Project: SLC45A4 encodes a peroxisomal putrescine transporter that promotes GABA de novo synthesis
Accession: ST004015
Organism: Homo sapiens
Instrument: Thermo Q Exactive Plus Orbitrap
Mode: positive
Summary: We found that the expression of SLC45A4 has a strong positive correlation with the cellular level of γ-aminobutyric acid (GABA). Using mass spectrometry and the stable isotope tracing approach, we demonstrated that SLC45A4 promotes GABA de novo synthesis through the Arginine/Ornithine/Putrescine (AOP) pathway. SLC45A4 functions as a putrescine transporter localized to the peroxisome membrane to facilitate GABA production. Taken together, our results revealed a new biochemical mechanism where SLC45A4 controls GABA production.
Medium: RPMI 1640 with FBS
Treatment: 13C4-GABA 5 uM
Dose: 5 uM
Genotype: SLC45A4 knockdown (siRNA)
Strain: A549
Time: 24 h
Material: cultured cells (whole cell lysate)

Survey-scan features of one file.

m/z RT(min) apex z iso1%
485.229 6.29 4.0e4 - -
157.097 6.30 7.0e4 - -
135.097 6.30 4.9e4 - -
164.141 6.30 2.3e5 - -
117.087 6.30 3.5e4 - -
167.145 6.31 6.9e4 - -
194.855 6.31 6.1e4 - -
111.105 6.31 3.4e4 - -
166.135 6.32 9.1e4 - -
150.112 6.32 5.3e4 - -
163.125 6.32 4.3e4 - -
298.948 6.32 3.5e4 - -
248.169 6.33 3.2e4 - -
235.012 6.33 3.1e4 - -
207.992 6.34 3.0e4 - -
401.206 6.35 4.8e4 - -
110.060 6.35 3.5e4 - -
99.092 6.36 4.2e4 - -
534.918 6.36 3.1e4 - -
92.071 6.37 6.0e4 - -
205.047 6.38 4.6e4 - -
336.310 6.38 3.9e4 - -
127.123 6.38 3.9e4 - -
188.195 6.38 3.8e4 - -
200.128 6.38 3.7e4 - -
106.086 6.38 1.7e5 - -
125.071 6.38 5.6e4 - -
166.107 6.38 3.5e4 - -
297.903 6.39 3.9e4 - -
186.112 6.39 3.1e4 - -
292.284 6.40 3.2e4 - -
157.133 6.40 3.0e4 - -
452.918 6.41 6.2e4 - -
222.112 6.41 5.3e4 - -
399.250 6.41 4.0e4 - -
130.086 6.41 4.7e4 - -
416.373 6.41 4.2e4 - -
232.169 6.41 3.1e4 - -
127.050 6.41 3.0e4 - -
114.066 6.41 3.0e4 - -
180.995 6.42 3.5e4 - -
125.107 6.42 3.2e4 - -
87.092 6.42 6.7e4 - -
334.921 6.42 5.6e4 - -
256.175 6.42 5.0e4 - -
230.247 6.42 4.8e4 - -
143.081 6.42 4.0e4 - -
157.049 6.42 3.6e4 - -
169.133 6.42 3.1e4 - -
388.211 6.43 1.2e5 - -
203.995 6.43 4.2e4 - -
232.657 6.43 3.4e4 - -
212.149 6.44 1.0e5 - -
247.226 6.44 4.8e4 - -
436.341 6.44 4.3e4 - -
165.965 6.44 4.2e4 - -
255.980 6.44 4.1e4 - -
89.060 6.44 3.8e4 - -
156.102 6.44 3.8e4 - -
308.279 6.44 1.0e5 - -
419.274 6.44 9.9e4 - -
240.180 6.44 8.8e4 - -
431.383 6.44 6.9e4 - -
252.188 6.44 4.5e4 - -
310.222 6.44 4.5e4 - -
196.126 6.44 4.4e4 - -
325.019 6.44 3.5e4 - -
302.196 6.44 3.0e4 - -
360.180 6.45 2.7e5 - -
354.941 6.45 1.2e5 - -
282.013 6.45 6.4e4 - -
381.253 6.45 4.9e4 - -
256.154 6.45 4.7e4 - -
296.242 6.45 3.2e4 - -
287.220 6.45 3.2e4 - -
206.138 6.45 3.1e4 - -
300.201 6.45 3.1e4 - -
252.180 6.45 3.0e4 - -
297.990 6.45 1.8e5 - -
238.201 6.45 1.3e5 - -
284.185 6.45 1.1e5 - -
323.039 6.45 7.5e4 - -
219.017 6.45 5.2e4 - -
239.018 6.45 4.8e4 - -
299.970 6.45 4.6e4 - -
240.002 6.45 4.5e4 - -
202.000 6.45 4.2e4 - -
146.081 6.45 4.0e4 - -
141.066 6.45 3.3e4 - -
389.214 6.45 3.2e4 - -
256.964 6.45 3.1e4 - -
333.152 6.45 3.1e4 - -
273.253 6.45 3.0e4 - -
168.123 6.46 2.0e5 - -
196.154 6.46 1.7e5 - -
178.122 6.46 1.2e5 - -
146.980 6.46 1.1e5 - -
226.180 6.46 8.4e4 - -
281.029 6.46 7.4e4 - -
339.017 6.46 6.9e4 - -
244.190 6.46 6.0e4 - -
309.226 6.46 5.4e4 - -
239.148 6.46 5.3e4 - -
139.050 6.46 5.3e4 - -
264.253 6.46 5.1e4 - -
102.059 6.46 5.0e4 - -
211.096 6.46 4.9e4 - -
182.117 6.46 4.8e4 - -
117.091 6.46 4.3e4 - -
170.117 6.46 4.1e4 - -
340.996 6.46 3.4e4 - -
97.992 6.46 3.4e4 - -
179.118 6.46 3.0e4 - -
322.185 6.47 1.1e5 - -
436.941 6.47 6.6e4 - -
361.183 6.47 6.2e4 - -
117.066 6.47 5.9e4 - -
156.138 6.47 5.1e4 - -
139.018 6.47 4.7e4 - -
379.991 6.47 4.3e4 - -
105.034 6.47 4.2e4 - -
219.174 6.47 4.0e4 - -
172.097 6.47 4.0e4 - -
184.003 6.47 4.0e4 - -
183.032 6.47 3.7e4 - -
112.979 6.47 3.7e4 - -
76.076 6.47 3.6e4 - -
245.042 6.47 3.6e4 - -
205.998 6.47 3.0e4 - -
149.059 6.47 1.2e5 - -
103.043 6.47 9.0e4 - -
119.073 6.47 7.5e4 - -
444.379 6.47 5.7e4 - -
326.253 6.47 4.5e4 - -
124.076 6.47 4.2e4 - -
208.075 6.47 4.0e4 - -
164.078 6.47 3.9e4 - -
237.944 6.47 3.5e4 - -
207.078 6.47 3.2e4 - -
278.131 6.47 3.0e4 - -
228.195 6.48 1.4e5 - -
121.067 6.48 1.1e5 - -
214.987 6.48 5.0e4 - -
168.052 6.48 4.8e4 - -
166.086 6.48 4.3e4 - -
198.185 6.48 3.1e4 - -
281.929 6.48 3.1e4 - -
144.982 6.48 2.4e5 - -
210.170 6.48 1.3e5 - -
200.893 6.48 5.5e4 - -
264.975 6.48 5.2e4 - -
240.130 6.48 5.0e4 - -
374.105 6.48 4.0e4 - -
458.932 6.48 4.0e4 - -
224.128 6.48 3.7e4 - -
298.106 6.48 3.6e4 - -
146.117 6.49 2.7e5 1 8
318.947 6.49 1.0e5 - -
420.969 6.49 8.7e4 - -
322.989 6.49 6.0e4 - -
364.016 6.49 4.6e4 - -
259.154 6.49 3.8e4 - -
122.096 6.49 3.7e4 - -
344.157 6.49 3.6e4 - -
101.060 6.49 3.3e4 - -
518.945 6.49 3.3e4 - -
360.957 6.50 1.3e5 - -
338.965 6.50 1.0e5 - -
79.044 6.50 8.2e4 - -
404.992 6.50 6.3e4 - -
327.007 6.50 5.5e4 - -
89.079 6.50 5.3e4 - -
167.670 6.50 3.3e4 - -
129.139 6.50 2.4e5 - -
442.961 6.50 8.4e4 - -
147.080 6.50 3.0e4 - -
184.920 6.51 1.7e5 - -
225.997 6.51 6.1e4 - -
183.011 6.51 4.9e4 - -
250.891 6.51 1.7e5 - -
240.999 6.51 8.7e4 - -
286.941 6.51 8.4e4 - -
146.925 6.51 8.3e4 - -
334.873 6.51 6.4e4 - -
312.891 6.51 5.7e4 - -
198.989 6.52 1.6e5 - -
266.922 6.52 1.6e5 - -
165.000 6.52 1.4e5 - -
281.951 6.52 1.2e5 - -
240.975 6.52 7.4e4 - -
516.972 6.52 6.2e4 - -
243.178 6.52 5.0e4 - -
486.995 6.52 4.7e4 - -
352.967 6.52 3.7e4 - -
122.945 6.52 3.3e4 - -
204.226 6.52 1.7e5 - -
89.108 6.52 1.7e5 - -
239.977 6.52 1.4e5 - -
72.081 6.52 1.3e5 - -
402.882 6.52 1.3e5 - -
